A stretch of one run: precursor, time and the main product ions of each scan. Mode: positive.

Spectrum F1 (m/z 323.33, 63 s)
++ (5–20 %): 107.0711 119.0142 121.0301 133.0435 137.1227 147.0753 148.9749 151.0463 163.1553 165.1811 181.0167 190.9740 205.1473 211.1076 225.2444 237.1742 245.1857 265.1607 267.2619 273.2502 277.2894 285.0830 293.2733 306.2414
+++ (20–50 %): 105.0369 178.1500 179.2078 193.1221 207.1425 239.1363 247.2352 249.1331 275.2262 287.0060
++++ (> 50 %): 221.1806 305.1973

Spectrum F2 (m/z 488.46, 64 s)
+ (≤ 5 %): 395.4086 434.4886
++ (5–20 %): 452.2923
+++ (20–50 %): 413.3999
++++ (> 50 %): 470.3926

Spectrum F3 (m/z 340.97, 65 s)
+ (≤ 5 %): 185.1553 225.0666 229.1956 256.1821 267.2435 269.2819 277.7581 281.1186 284.3003 300.0346 302.0781 319.2138 321.0448
++ (5–20 %): 227.2156 254.1074 266.1495 280.3485 282.2711 283.1072 285.2388 294.2074 297.1696 303.0566 304.2237 308.3477 313.1155 320.0377 331.2587 331.8605
+++ (20–50 %): 295.1776 296.2037 305.1984 312.0620 322.2852 323.2387
++++ (> 50 %): 325.0976

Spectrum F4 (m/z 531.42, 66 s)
++ (5–20 %): 290.2764 409.4276 411.4035 412.4257 415.4732 416.3494 431.4175 441.0316 442.2660 443.4738 457.3372 460.4092 470.4891 471.2236 472.4739 486.3505 487.4732 499.3755 500.6792 501.7153 504.3339 511.4355 514.4197 515.5253 521.7556 522.4853
+++ (20–50 %): 345.3828 473.3434 485.1531 493.3162 494.6609 512.5051
++++ (> 50 %): 361.3043 495.3194 503.4677 513.3839

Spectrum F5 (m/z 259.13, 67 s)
+ (≤ 5 %): 80.9728 175.0149 187.1250 188.2140 197.0484 199.1560 203.1747 217.1982 229.2789 242.1337 244.1935
++ (5–20 %): 185.1508 200.9554 213.1250 216.2271 227.1333 231.0163 238.8547 245.0126 250.3162
+++ (20–50 %): 215.1255 223.0116 241.1168
++++ (> 50 %): 221.1252

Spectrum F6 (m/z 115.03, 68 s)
+ (≤ 5 %): 97.9725
++ (5–20 %): 58.9429 68.9340 70.0072 83.0038 84.9848 92.9554 105.9312 110.9775
++++ (> 50 %): 86.9730 96.9202

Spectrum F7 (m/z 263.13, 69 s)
+ (≤ 5 %): 166.2015 166.9967 194.9217 215.1713
++ (5–20 %): 80.9075 120.1082 155.0314 161.1688 165.0385 179.0875 185.0076 189.0085 191.1778 201.1948 203.1042 206.1007 207.0468 217.2094 220.1463 230.9350 233.2667 240.8470 241.8423 243.1325 248.2222 249.1433 253.0327 254.3040
+++ (20–50 %): 116.0700 205.0804 219.1458 224.9900 235.1519 246.0701
++++ (> 50 %): 226.9788 245.0301

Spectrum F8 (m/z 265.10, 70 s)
+ (≤ 5 %): 120.1474 145.0903 149.1114 206.0737 207.0661 234.8288 235.9666 248.1282 249.1851
++ (5–20 %): 108.0537 166.0187 219.0470 220.9536 227.0201 233.2450 237.1701
+++ (20–50 %): 228.9675 247.0870
++++ (> 50 %): 205.0130

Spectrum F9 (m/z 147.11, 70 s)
+ (≤ 5 %): 57.0145 107.0125 134.0227 141.1584
++ (5–20 %): 88.9654 91.1217 114.1361 115.0126 116.8433 119.9757 123.1638 127.0841 127.9972 131.9510
+++ (20–50 %): 84.9073 100.9502 103.0328 105.0708 128.9954 130.0198
++++ (> 50 %): 119.0481

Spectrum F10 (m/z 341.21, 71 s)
+ (≤ 5 %): 180.9743 195.0280 219.0181 222.9809 225.0593 228.2746 229.2386 247.0486 251.1770 261.1529 267.3141 299.2181 309.1942 310.9662 319.0200 327.9272 329.2243 331.2313 332.0338
++ (5–20 %): 204.9646 284.8282 293.1931 304.1021 313.3260 315.2704 320.8569 322.2557 332.8032
+++ (20–50 %): 281.0439 283.1010 295.1798 297.3147 303.0371
++++ (> 50 %): 305.1017 323.1677 325.1178

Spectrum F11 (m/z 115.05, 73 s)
+ (≤ 5 %): 54.9719 70.9699 80.0451 105.1048
++ (5–20 %): 56.9476 68.9933 83.0440 85.0361
+++ (20–50 %): 70.0391
++++ (> 50 %): 86.9188 97.0018

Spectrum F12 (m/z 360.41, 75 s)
++ (5–20 %): 221.1792 228.0960 229.1918 242.2951 245.1261 275.2708 291.0741 292.2147 297.8864 298.7655 301.1162 301.9871 303.0818 304.1920 308.3360 312.1398 313.3867 315.2846 317.3550 322.1564 322.9324 325.2783 328.3854 332.3840 336.6869 339.9687
+++ (20–50 %): 271.3059 300.2177 314.1475 316.2488 324.2067 337.8033 343.1646 350.7272 351.4025
++++ (> 50 %): 342.2136

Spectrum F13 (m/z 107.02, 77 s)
+ (≤ 5 %): 60.9831 71.0440 86.9874
++ (5–20 %): 74.9112 77.0308 91.0194
++++ (> 50 %): 79.0001 88.9203

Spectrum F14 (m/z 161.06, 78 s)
+ (≤ 5 %): 105.0983 119.0426 131.0493 139.0081 146.0998 152.0257
++ (5–20 %): 100.9088 116.8904 142.9948
+++ (20–50 %): 115.0027 133.0966
++++ (> 50 %): 98.9457

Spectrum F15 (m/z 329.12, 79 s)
++ (5–20 %): 197.2140 201.0739 215.0170 221.2168 225.0518 227.1701 233.1643 235.1468 237.0907 239.2406 253.2354 255.1241 269.0745 281.1964 289.9893 297.1248 299.2797 300.2139 309.1977 312.2643 314.0926 314.8980 316.1666 319.1451 320.2589
+++ (20–50 %): 206.9917 267.1711 271.0409 272.2308 273.1165 285.2084 290.9824
++++ (> 50 %): 283.1119 292.9624 301.2369 311.2573

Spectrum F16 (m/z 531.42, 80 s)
++ (5–20 %): 360.4150 377.0130 396.2555 409.1927 415.2300 440.5418 441.3801 442.3809 449.4359 459.3010 460.3629 469.4850 470.3587 472.7577 473.5022 484.4873 486.2065 492.5077 499.5685 501.5501 502.6014 514.2603 515.5558 522.5167
+++ (20–50 %): 345.2778 361.3667 411.4596 471.2831 485.1099 487.3862 493.3342 494.5612 512.2150
++++ (> 50 %): 495.2741 503.4378 513.3013

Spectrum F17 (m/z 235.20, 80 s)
+ (≤ 5 %): 83.0816 95.0121 121.0257 147.1661 148.1180 149.1420 173.1012 177.0339 188.0936 192.0487 197.1289 199.9859 213.2022 215.0477 221.0521
++ (5–20 %): 70.0194 80.9210 138.0941 175.1322 186.9283 189.0176 193.1281 198.9155 203.1487 205.1731 218.1901 220.0735 226.2645
+++ (20–50 %): 190.0642 191.0762
++++ (> 50 %): 110.1279 162.1910 166.1265 179.0989 207.1846 217.1146

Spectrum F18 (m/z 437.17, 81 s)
++ (5–20 %): 303.2440 306.2735 315.0016 316.3770 317.3278 340.7816 344.9800 347.1336 363.0905 365.2816 368.8430 372.3458 380.7730 390.4180 391.2785 398.3717 406.1118 409.3779 417.0867 421.0260 422.5191 428.3757 430.7293
+++ (20–50 %): 324.4048 357.2824 377.2678 392.3530 393.3658 399.1864 407.4523 427.4320
++++ (> 50 %): 323.3943 379.2003 400.9500 418.3770 419.3604

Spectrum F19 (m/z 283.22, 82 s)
+ (≤ 5 %): 202.8750 216.8597 227.0703 242.9790 258.8858 274.7322
++ (5–20 %): 98.9964 136.1339 178.9395 189.0418 209.0343 211.1801 213.2238 219.1150 228.1747 237.1065 240.2796 245.0621 251.1252 253.1604 257.0257 262.9527 267.1749 273.0021 273.8553
+++ (20–50 %): 161.1048 223.1336 224.8958 235.1118 239.2100 246.9265 256.2182 261.8243
++++ (> 50 %): 221.0944 255.1830 265.0225

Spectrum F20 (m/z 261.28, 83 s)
+ (≤ 5 %): 80.8899 131.1349 136.1415 148.1487 149.1455 187.1470 201.0145 203.0673 205.0995 229.0776 241.1364 244.2218
++ (5–20 %): 86.0670 120.0970 215.1311 217.1947 223.0359 251.9135
+++ (20–50 %): 225.0271 243.1675
++++ (> 50 %): 233.1862

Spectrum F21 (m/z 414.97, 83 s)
++ (5–20 %): 301.3774 311.1775 318.3171 320.3152 324.3495 327.1377 329.0950 336.9820 344.8886 346.9462 353.3726 356.3655 367.1643 370.3431 377.1180 381.9246 385.2610 386.3258 390.9448 399.2839 399.9545
+++ (20–50 %): 307.2325 316.3058 321.3757 339.2776 355.0719 369.2652 376.2656 379.1224 395.2303
++++ (> 50 %): 341.1712 357.1505 371.3301 378.3271 396.4867 397.2164

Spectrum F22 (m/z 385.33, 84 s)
++ (5–20 %): 145.1422 217.0395 235.2597 250.1069 254.1747 257.0041 269.2048 273.2494 293.2682 305.1751 309.2416 311.0818 317.3347 324.4024 326.2433 338.3157 340.3331 368.3980
+++ (20–50 %): 128.0531 163.1065 234.2065 287.2094 312.9708 325.1730 327.0338 341.2532 348.3729 353.2368 362.7931 376.4392
++++ (> 50 %): 295.2173 339.0534 347.0823 349.1392 366.2925 367.2763

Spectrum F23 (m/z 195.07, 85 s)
+ (≤ 5 %): 83.0522 123.0639 158.1584 165.9347 168.0349 170.9084 188.8508
++ (5–20 %): 69.9018 84.9313 98.1209 115.0065 120.9840 125.0214 127.0204 135.0125 137.1650 138.1511 138.8934 149.1507 152.1651 154.8319 157.0702 159.1470 165.1488 169.1218 172.7995 178.1463 180.2071 183.0858 184.9453 185.7786 187.1233
+++ (20–50 %): 151.0609 153.0122
++++ (> 50 %): 167.1330 176.9486

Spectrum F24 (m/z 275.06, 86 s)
++ (5–20 %): 107.0143 161.0670 163.0541 183.0910 191.1227 193.0613 195.2441 205.1495 211.0087 213.1283 215.1304 218.2627 219.2512 222.8123 232.1496 233.0805 237.0821 237.9045 239.7971 243.0556 244.9892 246.0627 258.3257 266.9825
+++ (20–50 %): 178.9380 201.2036 217.2597 227.0209 239.0865 249.1760 265.0528 265.9702
++++ (> 50 %): 229.0932 230.9644 247.0328 257.2632

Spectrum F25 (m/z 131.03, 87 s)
+ (≤ 5 %): 56.8949 110.0043
++ (5–20 %): 86.9748 100.9124
+++ (20–50 %): 103.0421 112.8952
++++ (> 50 %): 84.8717

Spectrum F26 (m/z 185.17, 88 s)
+ (≤ 5 %): 80.9633 84.8878 111.1152 125.0867 143.0216 149.0845 173.1020
++ (5–20 %): 85.9827 105.0619 129.0048 139.0561 141.1373 146.9052 155.1714 164.1382 165.1119 170.1508 176.1387
+++ (20–50 %): 156.9834 166.9984
++++ (> 50 %): 158.1556

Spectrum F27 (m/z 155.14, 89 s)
+ (≤ 5 %): 82.0480 109.0440 111.0482 137.0346 138.0407
++ (5–20 %): 57.0377 70.0233 99.1064 136.0262 144.8880
++++ (> 50 %): 126.9984

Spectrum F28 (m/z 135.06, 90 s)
+ (≤ 5 %): 76.9035 90.9788 95.1162 114.0964 118.0779
++ (5–20 %): 79.0110 88.9405 93.1031 98.9892 116.9720 126.1271
++++ (> 50 %): 107.0095

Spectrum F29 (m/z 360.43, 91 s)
++ (5–20 %): 206.0980 228.1446 245.1703 247.2367 255.0182 261.0467 264.1338 273.0703 276.2577 278.2301 280.2730 286.2328 289.2263 304.1432 311.0130 318.1805 322.3961 325.2181 328.3567 329.8912
+++ (20–50 %): 243.1945 263.2174 268.2576 271.0244 285.2986 292.2393 300.3733 302.1738 303.1510 316.3134 332.1901 343.1736
++++ (> 50 %): 314.2361 324.2300 342.1779 351.4333

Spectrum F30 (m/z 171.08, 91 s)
+ (≤ 5 %): 56.9225 96.9743 108.9269 115.1035 131.0999 132.0544 144.1176 145.1362 147.1203 148.8096 158.8018 164.1687
++ (5–20 %): 74.9870 85.9785 98.9688 110.9117 112.9694 125.1577 129.0203 132.9441 139.0006
+++ (20–50 %): 126.0232 143.0706 152.9530
++++ (> 50 %): 141.0449 162.0605

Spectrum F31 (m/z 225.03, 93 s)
+ (≤ 5 %): 105.1205 111.9968 113.0546 151.0201 153.1352 157.1339 167.1227 181.9211 187.1871 193.1959 205.0512 210.1636 213.0763 218.2276
++ (5–20 %): 84.1106 137.1154 162.2096 163.0006 165.0592 169.1885 177.1220 180.2186 183.2076 195.1067 196.2324 198.9397 208.1807 209.0245 214.1348 215.0071 215.9239
+++ (20–50 %): 179.0724 189.0201
++++ (> 50 %): 181.0409 197.1700 207.0318

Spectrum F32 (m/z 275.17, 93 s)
++ (5–20 %): 98.9355 147.1487 161.0149 167.1523 169.1687 171.0258 181.0072 183.2096 187.0718 191.1176 203.0946 205.2164 211.2214 215.0753 218.9366 244.7449 252.2752 253.1217 254.0361 255.2371 258.0967 266.9578
+++ (20–50 %): 178.8669 201.0610 213.0101 216.9312 227.0112 231.2146 237.0139 239.0035 247.0493 249.1176 256.3001 265.9679
++++ (> 50 %): 229.0503 257.0288

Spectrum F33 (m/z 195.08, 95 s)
+ (≤ 5 %): 122.9873 135.1098 137.0295 138.9966 149.0925 157.1400 162.9976 174.8183 183.1856
++ (5–20 %): 70.0878 98.0761 125.1205 138.1262 150.9677 153.0518 159.1930 165.1132 178.1210 186.0681
+++ (20–50 %): 177.0933
++++ (> 50 %): 167.1565

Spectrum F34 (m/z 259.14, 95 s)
+ (≤ 5 %): 105.1202 171.1213 175.0634 187.0063 197.1558 199.0211 203.2514 211.0644 227.0114 229.1350 242.3021
++ (5–20 %): 185.1272 201.1080 213.1028 214.0859 216.1509 231.2118 238.7911 241.2232 250.2625
+++ (20–50 %): 215.2155 223.0024
++++ (> 50 %): 221.0007

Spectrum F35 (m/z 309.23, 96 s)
+ (≤ 5 %): 181.1243 191.1459 195.1751 197.2367 207.1509 211.2256 225.1963 236.2531 237.2367 238.2260 261.2312 266.2241 267.2253 289.3218 292.2457 304.2915 305.3623
++ (5–20 %): 204.9524 221.0991 235.2220 249.2120 250.2779 251.1405 253.3019 263.2319 265.2127 271.0730 277.0426 278.2157 279.2886 281.2595 294.3394 300.0417
+++ (20–50 %): 252.1899 273.0962
++++ (> 50 %): 291.1714

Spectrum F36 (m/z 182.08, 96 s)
+ (≤ 5 %): 96.9662 127.9287 138.1477 166.9780 171.9696 172.8457
++ (5–20 %): 154.1056
+++ (20–50 %): 136.1308 146.1542 164.0111
++++ (> 50 %): 165.0816

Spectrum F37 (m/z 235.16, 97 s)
+ (≤ 5 %): 80.9453 95.0874 135.1214 147.1693 148.0525 155.0667 159.1393 163.1992 167.0154 177.1872 197.0571 205.2202 213.2612 221.0751
++ (5–20 %): 70.0355 138.0818 149.1640 161.1255 173.0310 175.1617 186.9837 191.1160 193.1861 199.0219 218.1077 220.0484
+++ (20–50 %): 189.1960 190.1238 203.1862
++++ (> 50 %): 109.9797 162.0993 166.1494 179.1113 207.2220 217.0860

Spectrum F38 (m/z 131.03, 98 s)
+ (≤ 5 %): 83.0892 88.9147 98.9449 128.0624
++ (5–20 %): 86.8916 109.9846 122.1377
+++ (20–50 %): 100.9324 103.0072
++++ (> 50 %): 84.9559 112.9800

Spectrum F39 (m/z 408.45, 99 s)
+ (≤ 5 %): 247.2248 277.1380 299.0835 334.3258 335.0574 345.1932 352.3623 370.1987 371.0493 389.2358
++ (5–20 %): 206.1068 279.0049 295.2238 296.3147 303.9009 305.0859 313.0309 317.1375 320.3019 346.3448 349.1871 350.1902 351.0831 356.3815 362.1881 363.2073 364.2182 366.4042 372.1924 379.1581
+++ (20–50 %): 348.1455 373.0976 374.3487
++++ (> 50 %): 294.3032 380.3318 391.3940

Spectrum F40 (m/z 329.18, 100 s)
+ (≤ 5 %): 175.1309 200.1682 221.1708 223.0966 225.0118 235.0998 243.0682 255.0832 286.9569 291.9563 297.2896 303.1586 305.9583 309.1765 313.8691
++ (5–20 %): 197.0742 207.0909 210.9971 250.8703 252.9885 267.1998 269.0146 271.0804 272.1287 273.1589 281.0053 285.0570 291.1182 299.0658 312.1071 318.9658 319.9341
+++ (20–50 %): 293.0254 301.1220
++++ (> 50 %): 283.1745 311.0817

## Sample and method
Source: Pseudoalteromonas sp. OT59 and Penicillium citrinum
Acquired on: LTQ FT
Treatment: co-culture
Extract: n-butanol
Data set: Interaction between Pseudoalteromonas sp OT59 and Penicillium citrinum
MassIVE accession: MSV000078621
